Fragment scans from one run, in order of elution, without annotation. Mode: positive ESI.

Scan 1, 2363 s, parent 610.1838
149.0444 16
167.0550 5
221.0835 23
225.0419 2
239.0941 17
266.9980 3
281.0503 11
285.0088 26
299.0609 21
344.9754 5
355.0688 100
400.9835 10
415.0351 9
418.9941 8

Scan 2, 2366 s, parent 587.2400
211.2162 7
340.0391 3
341.2100 2
342.0231 9
500.3677 2
511.5513 3
526.6974 2
527.5308 4
529.5657 3
545.4543 2
551.5421 2
567.5665 2
568.7810 9
570.1447 100

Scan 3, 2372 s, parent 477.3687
211.1984 4
389.3276 5
393.3401 4
403.2865 6
415.4509 6
417.3744 12
419.3669 10
421.3358 9
431.4625 4
433.4710 6
441.5112 10
458.4547 8
459.4535 100
460.4046 39

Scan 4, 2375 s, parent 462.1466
377.1747 2
402.4678 1
404.3673 1
405.4451 2
411.1621 1
417.3701 1
426.3310 1
427.2250 2
443.4170 8
445.0618 100
445.6922 7

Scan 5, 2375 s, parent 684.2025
149.0442 38
167.0548 15
221.0832 34
225.0418 39
239.0938 22
281.0502 10
285.0085 36
299.0604 22
324.9850 6
341.0164 44
355.0683 29
359.0269 100
400.9829 10
418.9930 10

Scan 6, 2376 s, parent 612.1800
149.0443 23
221.0832 26
223.0796 10
239.0938 20
281.0505 10
285.0085 24
287.0056 21
299.0607 19
301.0580 16
355.0685 61
356.0691 38
357.0660 100
402.9810 12
417.0331 11

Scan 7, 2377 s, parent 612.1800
221.1216 4
281.1433 5
282.1648 3
283.1301 4
355.1076 54
356.1222 31
357.1149 100
371.1570 3
373.1190 5
491.1592 2
579.2209 11
593.6108 3
594.6643 7
595.4267 11

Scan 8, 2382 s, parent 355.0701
225.0392 2
253.2211 2
255.1046 2
267.0062 100
269.1010 3
284.3448 82
285.2523 30
295.1742 8
309.3250 3
319.2614 4
336.3192 6
337.2813 15
338.3477 5
339.0190 5

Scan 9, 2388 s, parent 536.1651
149.0445 48
167.0550 16
221.0837 10
223.0630 9
225.0420 4
239.0941 6
281.0504 56
299.0610 100
326.9647 4
341.0168 7
344.9754 20
359.0276 16
415.0354 45
503.1058 3

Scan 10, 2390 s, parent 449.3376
123.1270 4
351.3849 4
364.7743 4
375.3853 7
387.1830 4
389.2286 8
391.2936 10
393.3616 5
407.3919 4
413.3813 8
417.4241 4
431.4205 100
432.4174 12
433.1765 16

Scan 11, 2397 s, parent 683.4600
341.1172 20
355.1402 13
429.1660 100
552.7942 22
563.5887 14
598.5363 11
609.6406 12
623.5316 21
624.6666 25
625.6211 15
639.6440 12
664.7180 11
665.6197 50
666.4636 59

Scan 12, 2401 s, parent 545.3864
415.1418 11
457.4557 8
469.2210 15
471.3979 15
485.4915 16
487.4624 18
489.4011 32
499.5700 11
500.4747 12
509.4231 29
513.4474 11
526.6978 14
527.4743 100
528.4297 34

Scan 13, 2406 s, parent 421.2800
136.0752 1
238.0729 1
239.0809 1
251.0807 26
308.1512 31
309.1590 38
321.1590 17
322.1625 7
350.1982 55
351.2052 3
363.2050 1
364.2085 1
403.2736 3
421.2840 100

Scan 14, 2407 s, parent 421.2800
155.0295 5
276.2448 10
277.2187 15
308.2099 32
309.2176 98
321.2859 27
322.2486 16
350.2594 100
351.2530 18
361.3040 4
363.3836 6
375.3973 7
379.3285 5
403.3802 77

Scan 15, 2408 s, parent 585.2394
211.2188 21
247.0824 10
248.1284 9
325.2689 6
340.1170 10
371.3916 10
525.5338 8
527.2359 13
550.5543 5
552.6168 10
553.5917 11
566.6104 16
567.7120 100
568.4879 76

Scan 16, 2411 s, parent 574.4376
308.2828 12
444.3546 47
487.4543 33
489.3261 30
490.4361 11
514.4424 26
515.4311 57
516.4909 16
531.4878 19
532.3596 28
539.4830 34
542.5238 15
556.3154 100
557.3887 70

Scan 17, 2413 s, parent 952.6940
227.1830 64
255.2036 100
255.9751 5
487.4344 3
497.4337 2
515.5046 3
531.4711 2
559.5654 3
725.5861 2
867.6971 2
917.6523 2
920.9519 2
934.8599 5
935.7942 25

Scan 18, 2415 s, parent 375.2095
109.1009 1
123.1166 1
135.0804 1
149.0959 1
151.0754 1
263.0825 15
319.1451 68
375.2074 100

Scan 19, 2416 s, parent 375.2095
135.1780 2
189.1306 2
231.1979 2
263.2039 3
291.2460 3
301.1813 2
315.0329 3
317.1548 3
319.1933 100
320.0903 2
339.1850 2
357.4100 16
358.2923 3
359.2072 15

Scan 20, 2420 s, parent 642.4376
413.4279 2
501.4072 10
519.5355 18
557.3600 3
582.3939 3
584.5040 3
589.4786 2
607.5169 5
611.3056 2
624.7491 13
625.5511 100
626.5240 3
631.0668 2
631.8993 2

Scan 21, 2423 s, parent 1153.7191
349.9181 89
504.6880 40
617.7460 45
753.1498 49
847.1772 67
851.5791 64
916.7444 74
1026.7297 50
1066.9971 86
1068.6671 100
1090.8177 52
1098.5912 72
1108.9154 55
1135.7799 81

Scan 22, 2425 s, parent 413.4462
95.0853 3
101.0591 2
111.0436 8
123.0423 3
129.0548 3
171.0049 11
189.0152 22
209.0774 2
245.1529 2
301.1403 100
302.1449 5
310.3124 4
325.1646 3
366.3747 3

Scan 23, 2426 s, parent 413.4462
129.0935 8
255.2353 28
269.3136 21
283.1087 11
287.3201 8
301.2602 44
302.2901 9
313.2243 8
353.3670 16
357.3406 9
367.4148 10
377.3658 10
395.3570 100
396.4075 26

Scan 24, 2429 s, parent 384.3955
106.8875 4
190.1271 6
192.2231 4
222.9801 4
323.3299 100
366.3734 8

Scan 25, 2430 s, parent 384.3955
253.1299 2
271.3404 5
295.1803 2
310.3415 16
323.3522 100
325.3283 3
328.2953 2
338.3788 3
340.8305 4
342.2498 2
348.3554 4
354.3922 2
366.3111 59
367.3675 44

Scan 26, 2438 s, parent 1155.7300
485.4090 17
576.1775 21
636.2740 16
682.5209 24
733.6071 30
781.7075 19
812.4648 32
828.6683 18
853.8112 15
901.7322 15
986.8951 19
1070.6621 16
1137.8651 100
1138.8171 21

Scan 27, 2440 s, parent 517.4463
251.2236 1
363.4034 15
364.0931 1
405.4036 100
406.0837 5
445.4844 6
459.4400 1
499.4645 3
500.4881 1
502.5524 12

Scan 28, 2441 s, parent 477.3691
271.2386 6
375.4303 4
403.3835 8
417.3419 11
418.3332 6
419.4095 15
421.2994 12
431.4384 7
433.3271 6
441.5011 9
445.6665 4
459.3783 100
460.4099 43
468.8463 6

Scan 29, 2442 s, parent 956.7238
227.1333 70
227.9979 5
255.1918 100
256.1705 4
271.2606 3
283.3238 4
299.2332 3
343.2237 2
359.3665 6
387.3340 5
696.6230 3
872.3024 3
938.6078 4
939.8392 15

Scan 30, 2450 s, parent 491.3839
307.2515 5
371.3170 5
403.3194 6
415.2361 5
417.4090 9
431.4286 14
433.4671 21
434.2565 4
435.3248 10
449.4991 6
455.4199 9
473.3983 100
474.3561 16
482.9630 7

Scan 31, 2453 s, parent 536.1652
149.0444 49
167.0549 16
221.0834 10
223.0628 10
225.0418 3
239.0940 6
281.0503 55
299.0609 100
326.9646 4
341.0167 8
344.9752 21
359.0275 16
415.0352 45
503.1059 4

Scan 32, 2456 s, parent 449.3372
123.1097 4
221.1271 6
291.1168 6
295.2994 6
375.3810 5
387.2405 5
389.4769 12
391.3603 10
393.3477 9
413.3130 12
419.4850 5
431.3632 100
432.2183 14
433.1550 13

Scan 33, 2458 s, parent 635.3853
401.3091 3
429.3529 2
457.3326 32
513.4294 10
523.5106 5
579.4204 100
580.3303 1
617.5909 3
618.5576 3

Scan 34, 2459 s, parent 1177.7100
722.5538 2
723.5549 3
724.5526 4
884.6050 14
885.6071 44
886.6103 100
1115.7180 1
1133.7163 12
1158.3510 2
1159.7061 1
1177.7084 2

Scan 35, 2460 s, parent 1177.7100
884.7974 17
885.7600 37
886.7460 100
887.7382 2
1133.9478 2
1159.9257 5

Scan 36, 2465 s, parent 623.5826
228.2430 6
286.2179 100
337.3003 80
339.4008 25
419.4373 5
547.5959 54
563.4949 6
565.5413 9
567.5800 9
579.7166 9
588.3132 6
605.6021 28
606.5742 13
615.1875 9

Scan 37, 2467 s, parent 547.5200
209.2297 2
210.1475 100
210.9224 3
227.1718 33
341.3052 2
473.5226 1
487.4810 2
489.4266 3
512.5274 6
513.5701 3
529.5399 13
530.5888 90
531.6072 5

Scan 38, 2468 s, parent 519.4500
353.4298 5
363.4326 3
364.3622 10
365.3951 11
405.4235 10
406.3997 66
407.3944 100
446.5081 3
447.4637 7
459.4854 3
463.3655 6
501.4556 25
502.6792 4
504.5650 18

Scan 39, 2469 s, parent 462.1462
322.3563 1
402.2992 2
403.6811 1
427.3676 1
443.4551 9
445.0815 100
445.9940 3
453.3136 2

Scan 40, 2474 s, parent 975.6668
309.3817 56
597.3975 42
643.4571 37
733.6902 44
737.5468 51
890.5609 82
913.0267 40
916.0690 42
918.2432 76
931.6172 100
938.1445 37
939.7552 69
957.8037 69
958.7863 57

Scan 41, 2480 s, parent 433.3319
85.0903 33
99.0663 14
127.0534 73
141.0514 85
149.1012 6
275.0869 100
289.1094 80
293.1498 56
307.1718 42
319.0089 6
320.9485 52
322.9136 37
415.3649 20
416.2833 11

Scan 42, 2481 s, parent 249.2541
118.1047 30
132.1339 100
132.9078 5
189.0204 3
191.1405 1
193.2019 2
203.2016 2
207.2605 2
221.2716 1
231.2391 12
232.1934 1

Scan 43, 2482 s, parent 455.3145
245.2292 14
267.2235 11
315.1848 20
325.2124 11
329.2086 20
367.3111 14
371.2692 13
395.3354 18
397.3180 15
399.3838 9
413.4938 26
436.4546 16
437.3329 100
438.3758 23

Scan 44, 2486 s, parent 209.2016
95.1182 3
121.1406 4
124.1260 5
133.1264 3
149.0451 29
151.1328 8
152.1248 3
163.1770 10
165.1965 3
167.1479 26
181.2258 6
182.1827 23
191.1133 100
192.1684 8

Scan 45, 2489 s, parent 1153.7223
519.3842 71
605.6232 43
798.5343 54
802.7299 35
845.8159 25
846.8683 100
924.7076 87
929.4467 25
1063.2250 59
1066.8002 35
1097.8303 33
1113.7183 30
1125.2505 62
1135.9696 92

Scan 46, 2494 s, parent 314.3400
242.2175 3
254.1817 7
255.2639 2
272.2080 3
278.2906 3
296.3425 100
297.1578 19

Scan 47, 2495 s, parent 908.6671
227.2114 69
255.2487 100
255.8852 5
387.2218 2
487.3793 4
515.5237 4
559.5395 3
648.6204 2
650.4564 2
663.4562 5
681.6599 2
804.5430 2
881.6339 2
891.6995 27

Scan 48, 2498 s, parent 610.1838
149.0444 16
167.0550 5
221.0835 24
225.0420 3
239.0940 16
266.9977 3
281.0504 12
285.0088 27
299.0608 21
344.9756 5
355.0688 100
400.9836 10
415.0356 10
418.9939 7

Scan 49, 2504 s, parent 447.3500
141.0744 80
149.0363 5
289.0785 85
289.7950 6
307.2676 35
384.3948 5
387.3363 5
391.3936 16
403.4158 7
405.3756 6
411.4589 11
429.4191 86
430.3446 14
431.1752 100

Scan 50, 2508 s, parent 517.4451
251.2083 2
329.2151 1
331.3041 1
363.3316 15
405.3401 100
406.3301 2
443.3294 2
445.5005 4
457.2549 1
459.3993 2
461.3925 2
499.4362 8
500.3371 4
502.4537 12

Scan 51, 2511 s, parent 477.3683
271.1891 6
371.3730 6
401.4180 5
403.3410 15
417.3262 19
418.4383 6
419.4592 20
421.3514 11
433.4086 5
441.4565 21
442.3286 6
445.4167 6
459.4323 100
460.3466 50

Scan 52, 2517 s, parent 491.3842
333.3428 4
361.3781 4
375.4189 5
385.2768 4
417.4304 6
431.4651 23
433.3976 15
435.2724 5
445.5414 4
455.4826 11
463.4973 8
473.4942 100
474.4580 11
483.1591 12

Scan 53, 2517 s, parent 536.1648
149.0444 50
167.0549 15
221.0835 11
223.0629 10
225.0422 4
239.0942 6
281.0504 56
299.0609 100
326.9645 4
341.0167 8
344.9753 20
359.0276 16
415.0353 45
503.1056 3

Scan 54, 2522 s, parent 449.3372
123.1058 7
295.2421 4
323.3138 5
361.4256 5
375.4474 4
389.2932 17
391.4286 11
393.3442 12
413.4163 14
417.2969 7
419.4704 6
431.3788 100
432.2147 15
433.1141 15

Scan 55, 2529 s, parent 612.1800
149.0443 25
221.0835 29
223.0802 12
239.0939 22
285.0089 26
287.0059 23
299.0609 18
301.0580 15
355.0687 65
356.0695 40
357.0663 100
402.9816 13
417.0326 14
420.9917 11

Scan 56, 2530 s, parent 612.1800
221.0988 6
281.1881 4
283.1973 4
325.3661 5
355.1528 61
356.1402 42
357.1244 100
358.0183 3
371.2104 3
373.2236 7
579.2466 9
593.7167 3
594.7459 9
595.5120 12

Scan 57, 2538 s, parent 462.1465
321.3535 1
377.2108 2
399.3188 1
402.3361 1
403.4684 2
404.4084 2
405.4009 1
418.5055 1
425.9877 1
427.3499 2
429.3965 2
443.4991 9
445.2186 100
453.3050 2

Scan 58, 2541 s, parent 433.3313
85.1073 25
99.0786 11
127.0856 60
141.0857 57
149.0239 6
275.1806 79
289.1154 100
293.1798 22
307.1599 24
320.9317 17
322.9382 14
377.4230 2
415.3781 12
416.3724 5

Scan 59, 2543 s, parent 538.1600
149.0444 73
151.0410 17
167.0550 26
223.0643 12
281.0505 41
282.0505 21
283.0476 53
299.0609 80
300.0613 42
301.0580 100
346.9731 27
361.0249 20
417.0336 73
478.8638 12

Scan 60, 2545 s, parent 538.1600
281.0438 7
282.0521 3
283.0572 10
503.6969 1
505.1801 32
519.7581 4
521.1640 100

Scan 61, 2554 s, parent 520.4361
371.2893 6
391.2810 5
403.3730 4
445.3642 4
460.4435 5
461.4049 6
464.3987 4
476.0615 4
478.5178 4
484.5312 16
485.3647 12
502.5199 77
503.4298 100
504.2438 8

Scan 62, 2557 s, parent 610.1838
149.0445 16
167.0552 5
221.0837 24
227.2001 6
239.0942 17
255.2311 11
281.0505 12
283.2627 6
285.0090 28
299.0611 23
355.0691 100
400.9838 10
415.0354 10
418.9944 8

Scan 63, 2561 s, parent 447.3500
85.1037 14
99.0995 14
149.0273 9
288.3454 8
289.2171 76
307.1979 47
315.3540 5
387.4066 6
391.4723 7
406.3353 6
411.4389 5
429.4287 57
430.2473 15
431.1616 100

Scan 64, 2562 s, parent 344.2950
183.0673 5
257.2498 4
271.2364 4
281.2630 6
284.2588 7
302.3073 9
308.2968 8
309.3154 15
326.3536 49
327.2453 100

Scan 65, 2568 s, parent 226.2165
86.1174 14
100.0841 22
122.1384 4
123.1422 5
141.0657 9
166.0884 50
167.1733 100
184.1447 2
190.1433 3
194.1272 3
198.2486 3
199.2082 3
208.1195 31
209.1738 22

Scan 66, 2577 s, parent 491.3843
271.1718 4
371.2932 4
403.3282 10
415.3122 11
417.4716 14
431.4431 29
433.4178 12
434.3512 7
455.5058 7
456.3878 4
459.4388 4
473.4830 100
474.5490 18
483.1368 14

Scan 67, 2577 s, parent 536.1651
149.0445 48
167.0550 15
221.0836 10
223.0629 9
225.0422 3
239.0941 6
281.0505 53
299.0610 100
326.9648 4
341.0168 8
344.9755 20
359.0276 15
415.0355 44
503.1057 3

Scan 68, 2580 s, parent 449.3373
109.1235 4
123.0461 8
125.1697 4
221.1835 5
289.3219 4
291.2211 5
389.3742 14
391.4435 8
393.3748 5
403.4657 4
405.3537 6
413.4465 14
431.4704 100
433.2096 13

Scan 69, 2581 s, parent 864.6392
227.1915 77
255.2110 100
255.9766 3
463.3347 11
487.5054 5
509.2894 30
515.4675 4
531.4724 2
559.5495 3
637.4825 1
777.7218 2
805.8175 4
846.5354 5
847.7523 39

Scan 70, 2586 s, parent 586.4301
342.6964 7
455.5425 16
474.5515 9
481.5406 8
501.1983 11
526.4679 26
528.2039 18
540.6622 7
543.3262 13
550.6070 18
551.5635 15
558.3969 9
568.4400 61
569.5167 100

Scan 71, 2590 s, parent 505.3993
283.1906 8
343.1516 7
407.3370 17
408.2136 7
417.3039 12
431.3176 8
445.4383 18
447.4137 14
449.3300 7
460.5627 8
469.5239 12
487.4228 100
488.4568 9
497.0142 25

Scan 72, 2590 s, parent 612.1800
149.0443 16
221.0835 21
223.0801 8
239.0938 14
281.0500 8
285.0089 13
287.0061 8
299.0606 13
301.0577 12
355.0687 60
356.0693 35
357.0663 100
402.9809 9
417.0331 12

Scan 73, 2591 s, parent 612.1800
221.0549 4
282.1530 3
283.1497 5
325.2984 14
326.3378 4
355.1045 54
356.0886 39
357.1038 100
371.0905 5
373.1511 6
579.1719 10
593.5278 6
594.6519 15
595.5107 11

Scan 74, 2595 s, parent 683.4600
341.2310 15
355.1709 15
429.1494 100
547.3048 15
551.3782 15
552.6960 59
563.6373 16
609.5290 14
623.4906 26
625.6016 35
647.3432 20
664.9486 27
665.6754 71
666.3717 23

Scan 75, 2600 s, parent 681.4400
493.5077 18
551.3813 19
556.6818 49
557.6984 73
561.5469 24
569.4246 23
607.4248 15
621.3615 27
622.6341 15
623.6874 25
662.7158 19
663.5229 100
664.7493 61
673.2032 22

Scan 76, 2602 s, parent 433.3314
85.1032 20
127.0567 43
141.1027 54
149.0017 12
195.0636 4
275.1826 85
289.1214 100
293.1450 17
307.2155 19
319.0844 2
320.9454 20
322.9464 13
415.4028 10
416.3639 6

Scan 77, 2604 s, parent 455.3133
217.0374 10
269.1462 11
315.2407 19
325.1186 14
329.2560 13
343.3904 9
367.2625 13
395.0588 27
397.3175 11
399.1574 80
436.7585 11
437.4265 100
438.3529 22
441.3545 14

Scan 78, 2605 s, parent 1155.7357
311.2669 21
773.0619 30
807.8706 47
827.8851 19
842.3733 21
843.6940 17
910.8563 22
955.8756 30
984.0787 26
1010.7922 18
1040.7316 36
1068.6000 18
1121.8463 29
1137.5861 100

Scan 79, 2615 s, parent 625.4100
201.2344 3
251.1041 9
341.1875 7
387.3071 3
411.4278 7
503.4253 8
513.4031 3
515.4481 33
517.4411 37
533.4562 43
568.4437 6
569.4374 17
607.5078 100
608.4575 5

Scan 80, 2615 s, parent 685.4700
149.0445 30
221.0835 38
225.0422 35
239.0938 29
285.0085 17
299.0608 21
341.0166 47
342.0169 39
355.0688 65
356.0688 77
359.0275 94
360.0278 100
429.0871 49
430.0880 87

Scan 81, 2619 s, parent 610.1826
149.0444 16
167.0549 5
221.0835 24
225.0422 3
239.0940 16
266.9982 3
281.0504 12
285.0088 27
299.0609 23
344.9754 4
355.0688 100
400.9836 10
415.0351 10
418.9944 8

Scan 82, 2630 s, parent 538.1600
149.0444 82
151.0410 22
167.0550 28
281.0503 51
282.0505 24
283.0476 58
299.0608 88
300.0611 42
301.0578 100
346.9727 31
361.0248 24
416.0359 16
417.0333 88
478.8624 15

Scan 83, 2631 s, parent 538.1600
281.0825 7
282.0680 5
283.1440 11
299.2399 1
478.5833 1
479.8387 1
480.5536 1
504.4648 3
505.1849 38
506.3555 1
519.5801 4
520.6046 16
521.2057 100
521.8486 5

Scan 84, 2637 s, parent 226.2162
122.1394 4
127.1115 2
128.1026 2
141.1583 12
152.1866 2
155.1805 6
156.1962 2
167.1998 100
169.2121 3
171.0743 1
190.1538 2
193.1335 2
208.2007 47
209.2067 24

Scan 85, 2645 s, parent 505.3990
123.0694 3
281.1415 10
282.2086 4
407.3472 5
417.2990 7
429.4948 4
445.4279 8
447.5418 12
449.4455 4
459.4757 6
487.4338 100
488.5028 10
489.2716 3
497.0475 15

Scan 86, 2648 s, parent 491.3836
377.4645 4
391.3708 5
403.3548 11
417.5026 6
431.4795 25
432.3425 4
433.3799 11
434.5326 6
445.4933 8
447.5078 5
455.4052 7
473.4317 100
474.4753 11
483.1080 11

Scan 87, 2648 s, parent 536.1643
147.0652 3
149.0445 62
167.0550 20
221.0835 9
223.0629 8
225.0423 7
239.0942 8
281.0505 54
299.0611 100
326.9646 6
341.0169 8
344.9755 33
359.0277 14
415.0355 19

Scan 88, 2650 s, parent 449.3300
123.0583 9
141.0414 22
142.1131 15
151.0735 9
289.0544 10
290.1791 18
291.1922 13
308.2639 26
309.2108 31
389.4093 9
391.4386 14
413.4868 15
431.4165 100
433.1450 10

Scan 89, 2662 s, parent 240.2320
72.0677 2
100.0755 30
136.1366 5
141.0542 7
164.1148 10
169.0945 3
180.0919 10
181.1306 100
181.7957 5
194.1463 6
195.1886 5
206.2425 2
222.2366 21
223.2335 20

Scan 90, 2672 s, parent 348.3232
113.0123 3
155.0919 3
169.0648 5
228.0642 3
233.2113 3
252.2290 3
271.1464 3
289.0686 3
291.2156 9
313.2593 13
330.2362 35
331.1866 38
340.3573 4
348.3261 100

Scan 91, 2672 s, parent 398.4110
97.0998 6
106.8893 7
117.9787 6
123.1163 7
128.0701 13
213.0547 16
225.2314 6
368.3870 25
380.3884 100

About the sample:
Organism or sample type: Homo sapiens
MS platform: LTQ Orbitrap Velos
This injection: material: primary lung fibroblasts; time: 0 h; method: lipidomics LC-MS/MS, HSST3 column, positive mode; treatment: icMERS-CoV infection
Data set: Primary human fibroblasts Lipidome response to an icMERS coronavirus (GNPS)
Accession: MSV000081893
